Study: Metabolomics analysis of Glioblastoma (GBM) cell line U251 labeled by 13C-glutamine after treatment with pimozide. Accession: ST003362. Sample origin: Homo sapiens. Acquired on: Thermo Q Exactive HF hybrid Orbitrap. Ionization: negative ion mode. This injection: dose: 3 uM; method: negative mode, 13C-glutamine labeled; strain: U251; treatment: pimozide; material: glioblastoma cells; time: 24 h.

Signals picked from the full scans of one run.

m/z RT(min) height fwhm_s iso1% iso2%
215.067 6.45 1.9e5 1 - -
132.030 6.46 2.2e5 4 - -
175.044 6.46 3.2e5 12 - -
154.947 6.46 4.3e5 5 - -
174.954 6.47 1.5e6 11 - -
268.901 6.47 6.3e5 6 - -
128.035 6.47 5.9e5 7 - -
287.911 6.47 5.1e5 3 - -
220.072 6.47 2.2e5 4 - -
364.930 6.47 2.0e5 2 - -
130.996 6.47 2.0e5 1 - -
129.019 6.47 2.0e5 1 - -
211.930 6.47 1.3e6 10 - -
176.950 6.47 2.6e5 12 - -
117.019 6.47 2.5e5 8 - -
184.985 6.47 7.5e5 22 - -
366.885 6.47 2.5e5 3 - -
300.997 6.47 6.9e5 4 - -
232.924 6.47 6.4e5 3 - -
270.897 6.47 4.2e5 12 - -
193.073 6.48 3.0e5 6 - -
189.060 6.48 6.0e5 6 - -
364.889 6.48 2.5e5 2 - -
172.958 6.48 1.6e6 5 - -
219.070 6.48 1.2e6 5 - -
259.130 6.48 1.1e6 4 - -
139.985 6.48 8.3e5 2 - -
236.929 6.48 7.2e5 6 - -
238.926 6.48 3.3e5 6 - -
302.994 6.48 2.6e5 4 - -
262.060 6.48 2.6e5 2 - -
223.019 6.49 2.4e5 11 - -
139.051 6.51 2.1e5 2 - -
265.851 6.51 1.9e5 5 - -
219.045 6.51 1.7e6 3 7 -
310.061 6.51 3.1e5 5 - -
455.097 6.51 2.0e5 3 - -
305.045 6.52 5.4e5 5 - -
181.072 6.52 5.0e5 3 - -
180.860 6.52 2.0e5 4 - -
70.946 6.52 7.4e5 6 - -
128.999 6.52 2.3e5 5 - -
72.943 6.52 6.3e5 5 - -
218.053 6.52 3.1e5 2 - -
147.030 6.53 7.2e5 12 - -
279.866 6.54 2.2e5 5 - -
259.004 6.54 3.6e5 2 - -
379.077 6.54 3.9e5 1 - -
381.074 6.54 2.6e5 1 - -
158.939 6.55 1.9e5 2 - -
142.975 6.56 6.7e5 3 - -
564.481 6.56 2.3e5 2 - -
780.288 6.56 4.5e5 2 - -
266.795 6.56 4.2e5 2 - -
134.943 6.56 3.7e5 3 - -
235.838 6.56 3.5e5 2 - -
416.658 6.56 2.1e5 1 - -
194.860 6.56 1.9e5 2 - -
706.355 6.56 1.4e6 2 - -
114.894 6.56 1.4e6 3 - -
704.358 6.56 1.2e6 2 - -
132.946 6.56 8.8e5 3 - -
636.416 6.56 6.8e5 2 - -
702.360 6.56 6.8e5 2 - -
264.756 6.56 6.3e5 2 - -
268.793 6.56 5.5e5 2 - -
710.349 6.56 5.4e5 2 - -
626.431 6.56 3.9e5 2 - -
778.290 6.56 3.3e5 2 - -
340.686 6.56 3.3e5 2 - -
342.726 6.56 3.0e5 2 - -
712.346 6.56 2.4e5 2 - -
784.282 6.56 2.3e5 1 - -
340.728 6.56 2.2e5 1 - -
700.363 6.56 1.8e5 1 - -
634.419 6.57 1.2e6 2 - -
628.427 6.57 1.2e6 2 - -
708.352 6.57 1.0e6 2 - -
552.497 6.57 9.0e5 2 - -
562.484 6.57 7.2e5 2 - -
488.551 6.57 6.6e5 2 - -
237.835 6.57 5.0e5 3 - -
414.618 6.57 4.8e5 2 - -
140.976 6.57 3.5e5 3 - -
782.285 6.57 3.3e5 1 - -
270.790 6.57 3.0e5 2 - -
344.723 6.57 2.0e5 1 - -
89.970 6.57 1.9e5 2 - -
490.548 6.57 1.8e5 2 - -
776.292 6.57 1.8e5 2 - -
87.973 6.57 3.4e5 3 - -
239.832 6.57 3.0e5 2 - -
418.656 6.57 1.9e5 1 - -
638.413 6.57 1.9e5 1 - -
188.826 6.57 1.4e6 2 - -
263.097 6.57 4.4e5 2 - -
122.926 6.57 2.8e5 2 - -
192.863 6.57 2.1e5 2 - -
150.031 6.57 1.4e6 6 - -
145.014 6.57 5.8e5 3 - -
335.050 6.57 5.8e5 2 - -
337.047 6.57 4.3e5 2 - -
105.038 6.57 4.2e5 5 - -
688.384 6.57 2.3e5 1 - -
253.999 6.58 7.0e5 2 - -
538.519 6.58 4.5e5 2 - -
327.932 6.58 3.9e5 1 - -
329.929 6.58 3.1e5 1 - -
255.996 6.58 2.7e5 1 - -
542.514 6.58 5.0e5 1 - -
616.448 6.58 3.4e5 1 - -
470.579 6.58 3.2e5 1 - -
216.043 6.58 2.2e5 2 - -
612.453 6.58 2.2e5 1 - -
466.585 6.58 1.0e6 1 - -
464.588 6.58 8.5e5 1 - -
540.517 6.58 6.2e5 2 - -
614.450 6.58 3.6e5 1 - -
462.590 6.58 3.4e5 1 - -
690.381 6.58 2.8e5 1 - -
618.445 6.58 1.9e5 1 - -
392.652 6.58 1.3e6 1 - -
390.655 6.58 1.3e6 1 - -
320.717 6.58 1.2e6 1 - -
394.650 6.58 7.7e5 1 - -
468.582 6.58 7.4e5 1 - -
388.658 6.58 5.5e5 1 - -
544.511 6.58 2.5e5 1 - -
396.647 6.58 2.5e5 1 - -
240.793 6.59 1.3e6 1 - -
244.787 6.59 1.0e6 1 - -
374.681 6.59 6.6e5 1 - -
450.611 6.59 3.9e5 1 - -
448.614 6.59 3.7e5 1 - -
246.784 6.59 3.0e5 1 - -
322.714 6.59 3.0e5 1 - -
372.684 6.59 3.0e5 1 - -
526.541 6.59 2.2e5 1 - -
522.545 6.59 1.8e5 1 - -
289.069 6.59 1.8e5 2 - -
302.746 6.59 1.4e6 1 - -
170.855 6.59 1.1e6 1 - -
298.751 6.59 1.0e6 1 - -
376.678 6.59 5.4e5 1 - -
304.743 6.59 5.1e5 1 - -
378.675 6.59 3.3e5 1 - -
434.636 6.59 2.5e5 1 - -
432.640 6.59 2.4e5 1 - -
311.957 6.59 1.8e5 1 - -
224.819 6.59 8.5e5 1 - -
228.813 6.59 5.9e5 1 - -
360.704 6.59 3.6e5 1 - -
358.707 6.59 3.5e5 1 - -
284.774 6.59 1.3e6 2 - -
226.816 6.59 1.1e6 1 - -
286.772 6.59 9.5e5 2 - -
282.777 6.59 7.4e5 2 - -
288.769 6.59 3.4e5 2 - -
342.733 6.60 3.6e5 2 - -
344.730 6.60 2.8e5 2 - -
208.845 6.61 1.6e6 2 - -
324.762 6.61 2.8e5 2 - -
156.878 6.61 2.8e5 3 - -
386.715 6.61 1.8e5 2 - -
270.797 6.61 1.5e6 2 - -
266.803 6.61 1.3e6 2 - -
212.839 6.61 1.0e6 3 - -
272.794 6.61 5.4e5 2 - -
326.759 6.61 5.0e5 2 - -
328.756 6.61 4.7e5 2 - -
214.836 6.61 2.5e5 2 - -
330.753 6.61 2.2e5 2 - -
119.947 6.62 4.3e5 3 - -
82.972 6.63 1.2e6 7 - -
102.020 6.64 3.7e5 5 - -
212.023 6.64 1.0e6 2 - -
236.929 6.65 5.5e5 1 - -
144.030 6.65 3.4e5 5 - -
238.926 6.65 2.6e5 1 - -
99.926 6.65 2.5e5 4 - -
115.921 6.65 2.4e5 1 - -
132.923 6.65 2.2e5 1 - -
266.949 6.65 2.1e5 1 - -
133.052 6.65 1.6e6 5 - -
172.958 6.65 1.3e6 1 - -
232.924 6.65 6.5e5 1 - -
268.900 6.65 5.5e5 1 - -
131.035 6.65 5.4e5 7 - -
116.035 6.65 4.2e5 6 - -
154.947 6.65 3.9e5 1 - -
158.082 6.65 3.6e5 5 - -
270.897 6.65 3.4e5 1 - -
300.997 6.65 3.1e5 1 - -
265.850 6.65 2.1e5 1 - -
130.993 6.65 2.0e5 1 - -
117.019 6.65 1.6e6 5 - -
166.833 6.65 1.5e6 1 16 -
174.954 6.65 1.1e6 1 - -
161.842 6.65 1.1e6 2 - -
150.031 6.65 1.0e6 1 - -
194.906 6.65 9.4e5 1 - -
88.004 6.65 7.2e5 2 - -
221.842 6.65 5.6e5 1 - -
234.920 6.65 2.9e5 1 - -
225.989 6.65 2.7e5 1 - -
320.932 6.65 1.9e5 1 - -
212.927 6.65 1.5e6 1 - -
112.040 6.65 1.3e6 2 - -
302.966 6.65 1.1e6 1 18 40
211.930 6.65 1.0e6 1 - -
287.911 6.65 5.0e5 1 - -
290.904 6.65 4.7e5 1 - -
333.799 6.65 4.7e5 1 - -
335.796 6.65 4.4e5 1 - -
184.985 6.65 4.3e5 2 - -
168.991 6.65 3.1e5 1 - -
289.907 6.65 3.0e5 1 - -
156.030 6.65 2.8e5 1 - -
212.952 6.65 2.7e5 3 - -
364.889 6.65 2.7e5 1 - -
299.819 6.65 2.7e5 1 - -
111.020 6.65 2.4e5 2 - -
152.047 6.65 2.4e5 1 - -
160.062 6.65 2.2e5 2 - -
366.886 6.65 2.2e5 1 - -
338.943 6.65 1.9e5 1 - -
178.054 6.66 1.6e6 1 - -
190.018 6.66 1.4e6 2 - -
135.895 6.66 1.4e6 2 - -
287.052 6.66 9.8e5 2 - -
278.054 6.66 8.0e5 5 - -
191.105 6.66 7.7e5 2 - -
228.010 6.66 4.8e5 1 - -
96.970 6.66 4.0e5 1 - -
297.822 6.66 3.5e5 1 - -
280.051 6.66 3.4e5 1 - -
114.056 6.66 3.3e5 1 - -
169.834 6.66 3.2e5 1 - -
246.937 6.66 2.7e5 1 - -
151.874 6.66 2.6e5 2 - -
146.046 6.66 2.5e5 4 - -
132.030 6.66 2.5e5 1 - -
230.007 6.66 2.5e5 1 - -
171.832 6.66 2.3e5 1 - -
337.793 6.66 2.0e5 1 - -
147.030 6.66 1.4e6 2 - -
182.989 6.66 9.3e5 3 - -
177.051 6.66 5.3e5 1 - -
162.041 6.66 5.0e5 1 - -
137.892 6.66 4.5e5 2 - -
156.866 6.66 4.0e5 2 - -
114.020 6.66 3.9e5 1 - -
191.020 6.66 3.8e5 1 - -
177.041 6.66 2.8e5 1 - -
105.019 6.66 2.5e5 3 - -
88.040 6.66 2.1e5 1 - -
132.900 6.66 7.1e5 2 - -
157.863 6.66 6.9e5 2 - -
170.848 6.66 3.6e5 1 - -
129.019 6.66 3.3e5 3 - -
231.999 6.66 3.3e5 2 - -
616.161 6.66 2.8e5 6 - -
611.145 6.66 2.4e5 1 - -
203.799 6.66 1.2e6 2 - -
180.067 6.66 1.0e6 2 9 -
132.954 6.66 5.8e5 11 - -
167.018 6.66 3.2e5 2 - -
178.834 6.66 2.3e5 1 - -
177.837 6.66 2.1e5 1 - -
87.009 6.67 6.2e5 13 - -
175.839 6.67 5.5e5 2 - -
207.836 6.67 4.5e5 2 - -
145.051 6.67 3.6e5 6 - -
75.009 6.67 1.0e6 13 - -
142.051 6.67 5.6e5 5 - -
205.840 6.67 5.0e5 2 - -
88.004 6.67 6.3e5 3 - -
68.996 6.67 2.4e5 4 - -
112.999 6.67 2.3e5 5 - -
179.841 6.67 6.0e5 3 - -
181.837 6.67 5.8e5 3 - -
69.009 6.68 2.3e5 3 - -
177.971 6.68 5.3e5 2 - -
179.968 6.69 2.1e5 2 - -
244.877 6.69 1.8e5 4 - -
188.000 6.69 4.2e5 3 - -
116.928 6.70 1.1e6 11 - -
121.029 6.70 2.0e5 10 - -
144.923 6.71 3.0e5 10 - -
261.812 6.71 1.3e6 4 9 -
234.850 6.71 3.9e5 3 - -
130.087 6.71 2.5e5 12 - -
232.854 6.71 5.2e5 3 - -
219.845 6.72 1.3e6 4 - -
221.842 6.72 8.7e5 4 - -
260.815 6.72 6.7e5 4 - -
288.083 6.72 3.1e5 4 - -
115.921 6.72 2.2e5 10 - -
134.865 6.72 1.6e6 9 - -
315.833 6.72 6.5e5 3 12 82
136.863 6.72 5.9e5 9 - -
115.040 6.72 1.9e5 11 - -
215.877 6.72 1.9e5 3 - -
100.934 6.72 5.3e5 10 - -
261.892 6.72 2.7e5 3 - -
69.009 6.72 2.1e5 2 - -
259.004 6.73 8.3e5 4 4 -
213.880 6.73 4.3e5 4 - -
129.056 6.73 2.0e5 12 - -
242.078 6.73 6.0e5 5 - -
94.980 6.73 2.1e5 3 - -
132.868 6.74 1.6e6 9 - -
165.019 6.74 3.3e5 10 7 -
171.832 6.74 2.7e5 3 - -
169.834 6.74 5.2e5 3 - -
167.837 6.74 3.9e5 3 - -
308.995 6.74 3.3e5 3 - -
162.041 6.75 6.1e5 4 - -
136.033 6.75 5.1e5 4 - -
170.833 6.75 2.9e5 5 - -
99.926 6.75 2.0e5 9 - -
172.831 6.75 1.9e5 5 - -
168.836 6.75 1.8e5 5 - -
192.988 6.75 2.5e5 4 - -
315.093 6.76 2.5e5 4 - -
245.043 6.77 4.7e5 4 6 38
115.004 6.77 1.4e6 5 - -
118.014 6.77 4.7e5 5 - -
265.019 6.77 2.7e5 5 9 -
383.114 6.77 2.4e5 2 17 -
269.031 6.77 2.1e5 4 - -
119.017 6.78 1.5e6 5 - -
71.014 6.78 2.3e5 5 - -
92.034 6.78 2.2e5 6 - -
225.061 6.78 1.2e6 4 - -
216.036 6.78 5.0e5 5 - -
101.024 6.78 3.1e5 13 - -
139.032 6.78 2.9e5 5 - -
119.035 6.78 2.4e5 4 - -
190.973 6.78 2.1e5 6 - -
113.024 6.78 1.9e5 4 - -
179.056 6.78 1.5e6 3 7 -
161.045 6.78 2.6e5 6 - -
231.062 6.79 5.6e5 4 - -
272.090 6.79 3.7e5 6 - -
187.043 6.79 2.6e5 11 - -
226.083 6.79 2.1e5 2 - -
347.075 6.80 3.4e5 3 16 34
232.924 6.81 3.3e5 3 - -
286.911 6.82 1.4e6 6 - -
288.908 6.82 6.5e5 6 - -
209.934 6.82 4.9e5 8 - -
68.996 6.82 2.8e5 7 - -
212.927 6.82 2.4e5 7 - -
72.993 6.82 2.2e5 10 - -
287.911 6.82 2.2e5 3 - -
144.992 6.82 2.1e5 7 - -
369.099 6.82 1.9e5 2 - -
275.053 6.82 5.2e5 8 11 34
193.017 6.82 5.0e5 11 - -
69.009 6.82 2.2e5 7 - -
364.889 6.82 2.1e5 3 23 45
211.931 6.82 2.0e5 7 - -
122.975 6.82 1.9e5 9 - -
174.955 6.82 2.2e5 7 - -
149.008 6.83 9.8e5 8 - -
155.002 6.83 7.2e5 9 - -
142.982 6.83 2.9e5 8 - -
94.981 6.83 2.2e5 6 - -
118.931 6.83 7.6e5 11 - -
120.928 6.83 2.9e5 11 - -
172.958 6.83 1.1e6 6 - -
218.963 6.83 3.7e5 4 - -
154.947 6.83 1.8e5 8 - -
134.047 6.84 2.4e5 1 - -
222.983 6.84 1.8e5 2 - -
214.999 6.84 2.3e5 6 - -
116.972 6.84 5.7e5 4 - -
268.921 6.84 2.1e5 2 - -
118.970 6.84 1.8e5 3 - -
188.021 6.84 4.0e5 1 - -
238.931 6.85 7.2e5 4 - -
252.947 6.85 4.2e5 4 - -
322.893 6.85 3.8e5 2 - -
170.944 6.85 3.4e5 4 - -
212.065 6.85 5.9e5 1 - -
336.908 6.85 3.7e5 2 - -
404.896 6.85 2.5e5 2 - -
240.928 6.85 2.3e5 3 - -
472.883 6.85 2.0e5 2 - -
390.880 6.85 1.8e5 1 - -
263.097 6.85 1.7e6 1 11 4
214.023 6.85 7.3e5 1 - -
349.998 6.85 5.5e5 1 - -
307.123 6.85 4.7e5 1 - -
323.118 6.85 4.3e5 1 9 -
417.985 6.85 3.2e5 1 - -
282.011 6.85 3.2e5 1 - -
364.014 6.85 2.6e5 1 - -
432.001 6.85 2.5e5 1 - -
